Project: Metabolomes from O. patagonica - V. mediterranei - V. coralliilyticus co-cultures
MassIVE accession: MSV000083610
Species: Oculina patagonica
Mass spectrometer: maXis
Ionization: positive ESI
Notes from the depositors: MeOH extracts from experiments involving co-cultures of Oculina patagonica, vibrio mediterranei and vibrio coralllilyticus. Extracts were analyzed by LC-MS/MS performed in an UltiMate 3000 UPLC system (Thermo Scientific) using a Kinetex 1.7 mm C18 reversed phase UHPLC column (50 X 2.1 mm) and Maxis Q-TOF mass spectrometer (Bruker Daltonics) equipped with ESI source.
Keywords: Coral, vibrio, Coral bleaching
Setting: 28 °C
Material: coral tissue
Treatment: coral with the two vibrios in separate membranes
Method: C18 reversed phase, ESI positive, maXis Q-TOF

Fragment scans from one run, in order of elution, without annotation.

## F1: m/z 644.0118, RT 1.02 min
(254.9246, 8)
(262.8902, 7)
(289.9375, 14)
(311.0009, 6)
(357.3629, 11)
(382.9094, 13)
(442.6769, 8)
(452.4425, 8)
(458.9006, 5)
(489.6681, 10)
(495.9403, 12)
(505.8255, 7)
(519.9688, 8)
(522.0273, 10)
(540.0148, 7)
(569.3781, 7)
(582.0242, 4)
(602.0305, 12)
(602.0793, 6)
(619.9938, 6)
(622.0059, 10)
(640.0043, 5)
(644.0114, 100)

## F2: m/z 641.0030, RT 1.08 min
(300.9769, 28)
(328.8503, 13)
(355.0740, 16)
(368.0991, 13)
(471.8781, 13)
(477.9933, 19)
(478.0467, 11)
(483.1443, 17)
(504.9175, 18)
(524.7524, 16)
(540.0035, 23)
(547.0173, 19)
(547.9211, 13)
(558.6886, 8)
(582.0148, 19)
(588.6516, 22)
(602.0269, 100)
(603.0139, 13)

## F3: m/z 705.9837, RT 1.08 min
(303.9882, 15)
(358.0710, 10)
(416.9796, 11)
(432.9919, 19)
(453.8538, 11)
(461.1644, 10)
(462.7552, 9)
(473.9636, 7)
(476.9497, 11)
(481.1826, 16)
(495.2624, 9)
(497.9827, 9)
(512.8333, 12)
(539.3959, 7)
(544.3621, 9)
(548.7470, 9)
(582.0345, 20)
(602.0220, 33)
(621.9597, 8)
(622.0237, 16)
(623.0235, 12)
(638.6892, 13)
(644.0128, 100)
(645.0212, 5)
(666.9695, 13)
(685.9882, 20)
(705.9860, 57)

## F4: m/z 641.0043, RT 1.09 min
(186.9666, 22)
(223.0190, 25)
(339.0027, 31)
(414.9573, 15)
(500.1817, 15)
(517.9910, 31)
(520.0005, 17)
(533.9474, 16)
(540.0146, 22)
(546.9930, 13)
(558.0239, 17)
(569.8384, 14)
(584.0553, 18)
(600.0340, 13)
(602.0142, 100)
(603.0453, 27)
(604.0252, 20)
(620.9509, 13)
(641.0089, 45)

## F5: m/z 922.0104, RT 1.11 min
(129.0503, 12)
(136.0349, 14)
(188.0779, 14)
(272.9972, 10)
(301.0753, 10)
(380.2370, 11)
(482.1225, 15)
(489.9828, 17)
(515.8125, 8)
(562.7847, 14)
(575.0443, 16)
(585.0427, 11)
(605.8150, 9)
(608.4017, 18)
(614.7036, 13)
(642.2617, 6)
(643.9968, 14)
(654.5477, 18)
(681.9097, 14)
(715.0386, 11)
(715.9723, 14)
(763.9868, 17)
(776.8433, 7)
(798.7210, 9)
(811.8778, 21)
(831.8360, 11)
(837.8513, 13)
(851.9393, 7)
(870.9097, 8)
(883.4454, 10)
(922.0043, 100)

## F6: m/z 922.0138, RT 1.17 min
(204.9358, 19)
(332.8423, 10)
(471.7949, 16)
(475.5707, 7)
(521.1075, 11)
(530.4046, 9)
(535.2271, 10)
(546.9786, 10)
(556.9151, 8)
(581.8706, 8)
(622.0075, 8)
(653.0729, 11)
(681.9096, 14)
(695.7711, 7)
(707.0021, 8)
(746.2285, 10)
(755.7137, 11)
(775.9444, 10)
(786.0532, 6)
(883.7817, 10)
(922.0151, 100)

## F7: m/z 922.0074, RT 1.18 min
(142.0736, 11)
(260.9692, 10)
(537.9573, 8)
(598.2349, 5)
(635.9077, 7)
(644.0403, 6)
(645.0108, 5)
(690.8241, 4)
(706.0054, 11)
(714.1220, 6)
(747.8168, 8)
(762.8470, 6)
(788.9491, 6)
(853.1614, 6)
(908.8326, 4)
(914.4861, 11)
(922.0194, 100)

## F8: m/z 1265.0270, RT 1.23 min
(190.9753, 15)
(283.0920, 7)
(573.5308, 15)
(578.0306, 5)
(578.2216, 12)
(598.7309, 12)
(644.0148, 100)
(838.9227, 11)
(840.0822, 6)
(990.8779, 11)
(1006.7190, 8)
(1038.1466, 7)
(1087.6262, 14)

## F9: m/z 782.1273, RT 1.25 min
(144.0595, 8)
(144.0815, 100)
(144.1408, 4)
(145.0802, 5)
(158.9872, 3)
(162.1009, 5)
(185.0108, 3)
(203.0701, 4)
(334.9262, 2)
(413.9772, 2)
(434.7868, 5)
(458.8240, 3)
(518.0378, 3)
(568.8437, 5)
(622.0052, 14)
(622.0372, 13)
(623.0254, 11)
(634.0502, 3)
(639.2328, 3)
(669.0916, 3)
(733.6357, 3)

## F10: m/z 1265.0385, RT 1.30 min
(511.7563, 8)
(522.7051, 13)
(540.0709, 11)
(603.0029, 6)
(639.7112, 13)
(644.0168, 100)
(645.0210, 19)
(653.7797, 12)
(716.7510, 14)
(821.3771, 16)
(834.9131, 5)
(964.6802, 16)
(1083.9320, 9)
(1102.7426, 9)

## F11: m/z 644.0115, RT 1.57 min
(322.9750, 13)
(328.9908, 12)
(332.9361, 8)
(374.9421, 6)
(447.0088, 12)
(463.0459, 9)
(483.6513, 8)
(517.9938, 11)
(522.0132, 10)
(542.9996, 5)
(558.0209, 9)
(582.0195, 6)
(582.3748, 6)
(602.0378, 24)
(603.0224, 9)
(617.9582, 8)
(637.9829, 13)
(639.9719, 10)
(644.0210, 100)

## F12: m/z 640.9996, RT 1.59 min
(167.0295, 25)
(199.1868, 24)
(220.8802, 36)
(243.0918, 30)
(364.9122, 13)
(370.9940, 23)
(382.7816, 8)
(395.3107, 11)
(416.1331, 9)
(443.1581, 18)
(452.7845, 8)
(452.9940, 19)
(495.1115, 9)
(521.0096, 13)
(540.0047, 12)
(550.7974, 15)
(561.9754, 13)
(568.8794, 15)
(574.5696, 19)
(579.1992, 13)
(582.0187, 18)
(583.3262, 13)
(602.0300, 100)
(603.0199, 26)

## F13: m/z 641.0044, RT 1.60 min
(143.0289, 27)
(315.8492, 20)
(331.2099, 38)
(357.2088, 27)
(367.9769, 30)
(420.8250, 25)
(426.8142, 26)
(434.9312, 30)
(455.9870, 27)
(483.2866, 34)
(488.2206, 32)
(494.6666, 24)
(495.0313, 19)
(521.1417, 17)
(538.0072, 27)
(542.0157, 20)
(562.0125, 21)
(571.1130, 25)
(582.0021, 21)
(592.1731, 23)
(598.1111, 15)
(602.0272, 100)
(603.0265, 23)
(621.1830, 33)

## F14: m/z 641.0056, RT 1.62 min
(299.0972, 26)
(367.8774, 21)
(373.1596, 18)
(435.9792, 18)
(445.1835, 14)
(447.7001, 10)
(449.1560, 12)
(476.7926, 13)
(502.1304, 16)
(528.7982, 24)
(540.0031, 13)
(582.0117, 10)
(587.0221, 11)
(602.0254, 100)
(603.0273, 12)
(620.0001, 15)

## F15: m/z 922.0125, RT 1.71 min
(209.0917, 10)
(262.8417, 14)
(534.8433, 7)
(536.0157, 8)
(548.9084, 7)
(588.7819, 11)
(612.7148, 10)
(622.0206, 7)
(654.7492, 7)
(667.8076, 6)
(677.9579, 8)
(687.2905, 6)
(711.9810, 8)
(715.9739, 7)
(745.2701, 9)
(753.2737, 11)
(794.8657, 7)
(812.8727, 7)
(842.2524, 6)
(913.8442, 8)
(922.0094, 100)

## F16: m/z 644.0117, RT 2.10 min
(200.9326, 33)
(241.9230, 37)
(324.1923, 27)
(326.1231, 19)
(371.8374, 27)
(384.1554, 27)
(393.9833, 23)
(416.7729, 21)
(434.8001, 29)
(454.0140, 25)
(456.0487, 34)
(465.9486, 25)
(478.7549, 23)
(501.1426, 20)
(518.0151, 59)
(540.0048, 34)
(550.5753, 34)
(582.0362, 32)
(599.3194, 15)
(601.9719, 28)
(602.0184, 100)
(602.0734, 35)
(603.0103, 70)
(603.5068, 18)
(622.6066, 13)
(627.1539, 29)

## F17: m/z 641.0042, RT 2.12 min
(176.9889, 15)
(290.0107, 9)
(309.9817, 19)
(331.0001, 5)
(413.9805, 11)
(450.2273, 6)
(455.9793, 20)
(472.8348, 5)
(499.1115, 15)
(538.0189, 12)
(540.0137, 8)
(544.2838, 13)
(549.8787, 7)
(561.9982, 10)
(582.0408, 9)
(596.0417, 12)
(602.0245, 100)
(603.0104, 27)
(623.0115, 7)
(641.0109, 12)

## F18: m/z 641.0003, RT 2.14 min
(258.1137, 21)
(295.1706, 24)
(371.9967, 9)
(372.0470, 14)
(398.0041, 21)
(408.1439, 17)
(410.7590, 13)
(458.7969, 16)
(474.9180, 20)
(479.9490, 22)
(483.0951, 13)
(538.0153, 7)
(538.6809, 33)
(540.0101, 31)
(550.0911, 9)
(561.9658, 14)
(582.0334, 18)
(593.1960, 19)
(601.9731, 35)
(602.0257, 100)
(602.8297, 9)
(603.0242, 25)
(620.0383, 26)
(622.0370, 18)

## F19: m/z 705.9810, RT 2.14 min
(193.0347, 16)
(416.8538, 12)
(443.1570, 15)
(443.8291, 9)
(448.8721, 11)
(472.8023, 12)
(476.7196, 9)
(540.0390, 19)
(562.0171, 9)
(582.0190, 15)
(590.9465, 11)
(592.7406, 10)
(602.0182, 21)
(603.0313, 16)
(610.8922, 5)
(621.9622, 9)
(622.0403, 31)
(644.0184, 100)
(645.0120, 13)
(647.0620, 10)
(659.9760, 6)
(679.9764, 7)
(685.8985, 12)
(685.9851, 18)
(705.9820, 37)

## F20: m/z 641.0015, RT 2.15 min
(173.1252, 12)
(175.0251, 13)
(371.9246, 12)
(394.9374, 15)
(398.1230, 15)
(417.1549, 18)
(447.0499, 6)
(476.9557, 14)
(478.7656, 7)
(536.9003, 10)
(539.9987, 18)
(601.9532, 11)
(602.0234, 100)
(603.0256, 10)
(622.0273, 11)
(634.3516, 21)

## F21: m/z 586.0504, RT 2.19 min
(243.1324, 9)
(329.9536, 10)
(356.8923, 9)
(374.7503, 10)
(393.9658, 18)
(431.9794, 14)
(442.9272, 16)
(455.9185, 11)
(475.9799, 11)
(476.0255, 18)
(483.1505, 15)
(558.0135, 100)
(559.8080, 10)
(586.0459, 19)

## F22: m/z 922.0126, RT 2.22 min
(263.9132, 18)
(297.1343, 20)
(300.1108, 10)
(301.0613, 12)
(302.1408, 9)
(305.1350, 12)
(323.9055, 15)
(421.1313, 8)
(465.8188, 15)
(508.8825, 7)
(521.1096, 17)
(558.9026, 5)
(607.2411, 9)
(628.7385, 7)
(637.1502, 6)
(644.0065, 10)
(645.0203, 7)
(645.7587, 17)
(646.0135, 10)
(657.9673, 7)
(664.8934, 8)
(673.6644, 6)
(685.0172, 14)
(719.6080, 6)
(721.9272, 15)
(727.0409, 18)
(779.4325, 13)
(781.0497, 9)
(789.9971, 13)
(824.8040, 11)
(889.1843, 9)
(907.6093, 6)
(922.0181, 100)

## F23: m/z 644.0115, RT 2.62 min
(164.1136, 8)
(188.1070, 11)
(199.1066, 10)
(199.1435, 12)
(220.0228, 13)
(246.1792, 13)
(256.1274, 15)
(274.1005, 10)
(287.1862, 7)
(289.9957, 15)
(291.9447, 27)
(297.9857, 13)
(301.1299, 9)
(342.1372, 12)
(356.1425, 11)
(359.8574, 18)
(394.2331, 11)
(404.9965, 14)
(416.1912, 12)
(432.9871, 8)
(455.9933, 17)
(517.0903, 11)
(542.0173, 13)
(551.1738, 6)
(551.2278, 8)
(566.2493, 11)
(587.1788, 19)
(601.9899, 14)
(602.0295, 13)
(603.0309, 20)
(604.4938, 5)
(625.0511, 13)
(629.2323, 20)
(641.0527, 8)
(644.0084, 100)

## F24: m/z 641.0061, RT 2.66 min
(165.1275, 14)
(169.1341, 21)
(204.0991, 6)
(226.0390, 11)
(240.0968, 14)
(268.1630, 11)
(340.0096, 18)
(351.9620, 7)
(393.9680, 15)
(432.0548, 13)
(439.1712, 9)
(451.1567, 12)
(489.0116, 13)
(492.2526, 10)
(528.2282, 11)
(529.2639, 9)
(536.0529, 14)
(537.6730, 14)
(538.0031, 22)
(549.2823, 12)
(562.0242, 12)
(562.2808, 18)
(582.0071, 16)
(599.7780, 16)
(601.9628, 16)
(602.0208, 100)
(622.0539, 10)
(641.0020, 23)

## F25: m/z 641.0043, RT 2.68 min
(165.1062, 15)
(169.1369, 7)
(203.0670, 9)
(213.0903, 13)
(213.1286, 16)
(230.0799, 16)
(232.1042, 11)
(232.9416, 12)
(263.1416, 13)
(264.0423, 12)
(266.1151, 12)
(269.1564, 12)
(274.1070, 16)
(329.2294, 7)
(351.9640, 8)
(381.2105, 11)
(385.1023, 15)
(410.1878, 28)
(420.2057, 7)
(431.1456, 9)
(478.0061, 15)
(483.6502, 14)
(499.9945, 10)
(500.8089, 9)
(538.0035, 11)
(542.0029, 10)
(564.1105, 9)
(580.1329, 9)
(581.1394, 8)
(582.0169, 10)
(584.1613, 7)
(597.0226, 14)
(602.0172, 100)
(602.0750, 10)
(603.0005, 11)
(620.0108, 10)

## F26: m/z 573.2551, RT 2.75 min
(135.9243, 96)
(136.0704, 48)
(199.1465, 99)
(203.0697, 94)
(203.0952, 73)
(217.1174, 100)
(220.9274, 79)
(226.1233, 56)
(228.0472, 59)
(242.1016, 44)
(254.0777, 66)
(254.1415, 49)
(256.8746, 75)
(279.0841, 54)
(297.1271, 70)
(300.1970, 73)
(319.3250, 45)
(342.1130, 54)
(351.1652, 58)
(356.8875, 58)
(357.2275, 42)
(359.0596, 86)
(359.1552, 98)
(360.1346, 51)
(375.9665, 42)
(410.2424, 98)
(418.8979, 48)
(421.0813, 43)
(423.0784, 60)
(424.3202, 84)
(438.9192, 40)
(459.2350, 41)
(477.9820, 82)
(490.0197, 51)
(514.2581, 85)
(567.5073, 41)

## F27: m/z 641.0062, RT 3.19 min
(185.1632, 14)
(217.1026, 32)
(218.0823, 16)
(229.1114, 18)
(245.1832, 12)
(284.1351, 20)
(291.0831, 13)
(297.1534, 18)
(298.2218, 20)
(313.1564, 19)
(326.2467, 18)
(339.2088, 13)
(348.2059, 20)
(393.1944, 15)
(396.2559, 14)
(398.0876, 12)
(414.8751, 21)
(417.1820, 15)
(434.2199, 30)
(476.2927, 14)
(477.9795, 16)
(525.0397, 12)
(544.1984, 13)
(547.9410, 13)
(560.2817, 12)
(563.2027, 15)
(563.3627, 12)
(568.3873, 12)
(579.4536, 12)
(585.3266, 27)
(601.9625, 30)
(602.0240, 100)
(602.1839, 12)
(603.0107, 36)
(603.0558, 16)
(641.0079, 19)

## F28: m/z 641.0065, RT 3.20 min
(104.0551, 23)
(136.0863, 39)
(175.0361, 21)
(200.0245, 26)
(234.0924, 21)
(241.1119, 21)
(263.0651, 21)
(288.0787, 23)
(301.1449, 18)
(330.1603, 22)
(355.0436, 17)
(358.1807, 18)
(359.1308, 21)
(387.0574, 22)
(392.1275, 28)
(413.8232, 29)
(417.1394, 18)
(424.9856, 20)
(427.0616, 32)
(437.7597, 20)
(443.2181, 27)
(475.9966, 22)
(476.9712, 18)
(511.1805, 29)
(527.2499, 31)
(572.2901, 18)
(580.2474, 21)
(582.0104, 20)
(582.0482, 23)
(602.0193, 100)
(603.0279, 29)
(604.8087, 18)
(614.2949, 22)
(622.0358, 19)
(635.9617, 33)
(641.0027, 56)

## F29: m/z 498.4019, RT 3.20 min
(110.0849, 16)
(121.0919, 9)
(128.0747, 10)
(157.0627, 11)
(172.1114, 9)
(175.0375, 12)
(182.1540, 11)
(185.0684, 13)
(195.0932, 10)
(200.0947, 10)
(203.8053, 9)
(209.1697, 33)
(210.1474, 24)
(211.1289, 9)
(216.1323, 11)
(226.1944, 10)
(238.0495, 11)
(247.1176, 10)
(259.1311, 15)
(261.0521, 9)
(268.1173, 9)
(269.1237, 10)
(285.1687, 9)
(289.0509, 11)
(326.2810, 19)
(336.2295, 29)
(338.1090, 9)
(343.3011, 12)
(351.2122, 13)
(389.1236, 11)
(435.3355, 50)
(436.3508, 12)
(437.3579, 10)
(453.2945, 12)
(453.3410, 100)
(454.3594, 14)

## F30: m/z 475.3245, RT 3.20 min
(111.0683, 13)
(115.0751, 10)
(157.1549, 8)
(177.0238, 9)
(181.1006, 11)
(184.0963, 12)
(189.1321, 8)
(211.0794, 11)
(215.0301, 9)
(215.1407, 8)
(218.0762, 12)
(219.1220, 7)
(234.1133, 7)
(243.1313, 8)
(249.9129, 10)
(293.1045, 8)
(320.9084, 8)
(322.9995, 8)
(350.0953, 7)
(352.1617, 6)
(359.0641, 8)
(365.2389, 10)
(368.2108, 7)
(374.1765, 10)
(379.1233, 6)
(381.8289, 8)
(406.0068, 5)
(407.1322, 9)
(440.4782, 5)
(473.3267, 7)
(475.3215, 100)

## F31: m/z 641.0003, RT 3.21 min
(166.0871, 12)
(209.0959, 13)
(257.1832, 15)
(272.0897, 11)
(285.1597, 12)
(286.1091, 15)
(297.1288, 17)
(302.0988, 17)
(310.1825, 22)
(319.2537, 13)
(338.1067, 16)
(343.1237, 17)
(358.2052, 20)
(359.0876, 13)
(372.1975, 13)
(393.9702, 14)
(394.1449, 17)
(414.2298, 19)
(418.9532, 13)
(468.1098, 13)
(477.1879, 12)
(507.1033, 15)
(538.0112, 23)
(558.7177, 13)
(584.0792, 19)
(587.0974, 14)
(589.7909, 17)
(592.2897, 20)
(602.0234, 100)
(602.1817, 16)
(602.9846, 18)
(603.0095, 21)
(618.0139, 13)
(619.9578, 13)
(632.7861, 13)
(639.3346, 12)

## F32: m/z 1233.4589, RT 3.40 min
(109.0258, 13)
(159.0579, 29)
(160.0768, 19)
(169.0421, 14)
(177.0761, 15)
(187.0637, 23)
(201.0776, 14)
(219.0868, 100)
(220.0934, 28)
(235.0601, 14)
(327.1199, 16)
(347.1254, 16)
(355.1116, 17)
(363.1295, 17)
(387.1198, 22)
(405.1342, 10)
(421.1029, 12)
(438.1622, 16)
(438.1938, 14)
(439.1750, 11)
(451.1963, 19)
(493.8212, 11)
(582.1930, 10)
(712.5821, 11)
(786.2978, 12)
(833.2953, 14)
(850.4576, 13)
(895.8969, 10)
(927.3124, 13)
(927.3422, 14)
(1020.3594, 15)
(1035.3699, 13)
(1056.6068, 10)
(1057.9818, 11)
(1128.3909, 14)
(1231.7142, 10)

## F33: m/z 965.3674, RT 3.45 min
(97.0305, 20)
(109.0308, 47)
(115.1092, 16)
(127.0420, 33)
(140.0685, 16)
(159.0640, 100)
(169.0486, 23)
(171.0372, 12)
(175.0313, 14)
(187.0669, 20)
(193.0506, 19)
(209.0821, 14)
(217.0503, 14)
(219.0870, 83)
(225.0807, 12)
(271.0889, 12)
(274.1251, 13)
(285.0226, 15)
(327.1023, 20)
(345.1187, 13)
(400.9961, 22)
(406.1309, 17)
(427.1763, 17)
(441.1286, 14)
(593.4174, 15)
(644.0338, 19)
(646.5793, 16)
(714.3170, 16)
(732.7092, 13)
(765.2377, 14)
(791.4360, 14)
(801.9443, 14)
(894.3156, 12)
(922.0337, 22)
(930.4147, 13)
(961.4478, 15)

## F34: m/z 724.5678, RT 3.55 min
(123.0789, 6)
(126.0974, 10)
(187.1090, 6)
(197.0488, 6)
(215.0611, 6)
(217.0753, 6)
(232.9774, 8)
(233.0812, 7)
(261.1060, 6)
(265.0967, 5)
(280.9506, 5)
(336.2258, 7)
(343.3105, 6)
(410.1389, 6)
(417.9665, 6)
(441.0890, 6)
(446.1739, 8)
(452.3585, 5)
(453.1578, 6)
(465.2206, 9)
(468.2171, 6)
(476.5829, 8)
(507.1415, 6)
(535.4129, 6)
(538.1591, 6)
(560.1782, 8)
(562.3972, 6)
(568.2391, 5)
(643.4788, 6)
(648.8524, 9)
(660.1035, 8)
(661.4560, 8)
(661.5078, 7)
(679.5073, 100)
(680.5167, 48)
(681.5226, 27)

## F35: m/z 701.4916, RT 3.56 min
(133.0684, 9)
(141.0542, 6)
(150.9586, 7)
(205.1100, 6)
(216.1010, 5)
(217.1213, 6)
(228.1315, 5)
(235.0160, 6)
(243.1383, 7)
(245.1451, 6)
(263.0989, 9)
(264.0763, 5)
(264.9893, 6)
(268.1305, 5)
(280.1344, 6)
(289.0977, 6)
(335.0710, 5)
(336.0043, 5)
(381.2913, 5)
(397.0789, 7)
(427.2855, 6)
(429.9945, 5)
(458.8245, 6)
(468.2602, 8)
(476.2636, 6)
(499.1097, 6)
(536.3526, 7)
(586.7331, 5)
(602.0143, 6)
(608.1376, 5)
(613.1802, 7)
(639.3704, 6)
(644.0082, 13)
(683.4107, 8)
(686.3502, 5)
(701.4935, 100)

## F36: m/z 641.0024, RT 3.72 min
(133.9983, 14)
(168.0955, 16)
(200.1122, 13)
(231.1696, 15)
(234.1528, 16)
(242.1997, 21)
(243.0531, 18)
(270.9742, 14)
(278.9085, 12)
(287.0630, 18)
(301.0931, 14)
(303.1532, 11)
(305.1302, 18)
(330.0114, 18)
(350.9213, 13)
(373.1517, 16)
(425.1743, 14)
(431.2323, 14)
(449.2713, 17)
(455.2299, 15)
(455.2920, 16)
(477.0868, 10)
(478.0139, 9)
(482.8425, 10)
(519.1293, 9)
(521.0125, 17)
(522.0835, 10)
(556.8730, 14)
(582.0304, 16)
(582.2718, 11)
(602.0170, 100)
(603.0142, 28)
(608.1066, 14)
(623.0344, 11)
(639.2001, 21)
(640.9944, 11)

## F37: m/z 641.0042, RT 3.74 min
(116.9962, 19)
(158.1759, 22)
(170.0927, 15)
(238.1291, 9)
(239.1454, 10)
(260.0069, 15)
(276.7582, 16)
(290.0194, 16)
(291.1179, 13)
(302.1385, 20)
(326.1978, 21)
(333.9535, 12)
(339.9889, 20)
(357.2014, 10)
(374.0504, 12)
(374.1640, 16)
(380.2051, 24)
(385.7370, 22)
(411.1219, 13)
(419.8704, 15)
(433.2126, 10)
(439.2227, 12)
(439.7596, 13)
(445.1979, 9)
(446.1942, 11)
(447.2315, 22)
(449.1760, 12)
(465.1573, 17)
(479.0807, 17)
(577.0914, 14)
(582.2837, 16)
(583.3678, 11)
(589.1608, 12)
(602.0189, 100)
(603.0261, 31)
(604.0317, 12)

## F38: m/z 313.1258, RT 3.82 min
(111.0823, 8)
(123.0810, 4)
(127.0006, 7)
(135.0053, 8)
(135.0444, 6)
(136.9880, 7)
(145.0508, 7)
(156.0900, 5)
(157.0589, 6)
(159.0440, 2)
(159.1060, 8)
(169.0952, 7)
(177.0425, 5)
(181.1257, 9)
(182.1253, 8)
(189.1237, 5)
(195.0553, 3)
(197.0980, 7)
(198.0992, 7)
(200.0857, 8)
(201.0860, 5)
(207.0983, 6)
(209.0772, 53)
(210.0800, 5)
(211.8146, 4)
(213.0723, 38)
(219.1180, 5)
(226.1007, 12)
(235.0717, 6)
(248.9770, 7)
(251.0033, 4)
(252.9136, 5)
(313.1283, 100)

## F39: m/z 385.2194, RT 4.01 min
(105.0699, 14)
(121.0755, 7)
(145.0981, 14)
(158.0066, 6)
(162.1290, 8)
(174.0920, 7)
(195.0042, 10)
(198.0201, 8)
(200.1906, 8)
(201.1255, 8)
(203.0232, 9)
(230.1379, 12)
(235.0641, 10)
(242.0740, 8)
(243.9351, 8)
(261.1226, 8)
(276.9414, 8)
(281.1116, 10)
(284.1560, 8)
(294.0821, 7)
(317.1401, 7)
(338.0498, 10)
(341.2287, 9)
(351.0561, 8)
(385.2179, 100)

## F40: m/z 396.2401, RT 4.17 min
(105.0753, 9)
(119.0875, 15)
(125.0611, 25)
(135.0798, 6)
(141.0237, 7)
(145.0979, 8)
(147.0880, 8)
(149.0190, 6)
(153.0542, 8)
(153.0833, 8)
(157.0981, 16)
(161.0617, 7)
(163.1124, 54)
(173.1321, 6)
(179.0689, 10)
(181.1227, 100)
(184.0341, 7)
(187.1545, 8)
(189.1237, 7)
(191.1045, 9)
(195.0594, 9)
(207.1027, 7)
(217.1234, 14)
(219.1210, 6)
(226.9907, 6)
(235.1386, 8)
(236.1300, 7)
(241.1182, 7)
(244.9593, 6)
(262.1822, 7)
(262.8959, 7)
(273.1509, 6)
(285.1160, 6)
(296.1943, 6)
(301.1416, 8)
(317.0336, 7)
